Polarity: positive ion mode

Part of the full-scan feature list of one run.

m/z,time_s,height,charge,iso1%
113.969,5,6.0e1,-,-
638.832,42,6.4e1,-,-
223.984,42,2.7e2,-,-
200.971,42,1.7e2,-,-
128.025,42,1.1e2,-,-
151.038,42,1.0e2,-,-
382.909,42,7.5e1,-,-
639.842,42,6.7e1,-,-
415.862,42,6.1e1,-,-
110.007,43,7.2e2,-,-
182.962,43,2.5e2,-,-
112.011,43,2.4e2,-,-
213.913,43,2.4e2,-,-
254.936,43,2.2e2,-,-
112.974,43,1.3e2,-,-
413.861,43,1.2e2,-,-
225.985,43,1.1e2,-,-
231.918,43,1.0e2,-,-
114.994,43,1.0e2,-,-
669.790,43,8.9e1,-,-
184.961,43,8.1e1,-,-
268.941,43,7.7e1,-,-
640.843,43,7.5e1,-,-
414.866,43,7.0e1,-,-
444.806,43,6.6e1,-,-
384.910,43,6.4e1,-,-
140.963,43,3.1e2,-,-
111.014,43,2.5e2,-,-
299.890,43,8.5e1,-,-
183.963,43,7.5e1,-,-
510.753,46,1.2e2,-,-
1114.408,46,9.8e1,-,-
276.865,46,9.0e1,-,-
1198.346,46,8.6e1,1,62
678.660,46,8.0e1,-,-
594.706,46,7.5e1,-,-
762.611,46,7.4e1,-,-
930.522,46,7.0e1,-,-
1166.372,46,6.9e1,-,-
526.724,47,4.8e2,-,-
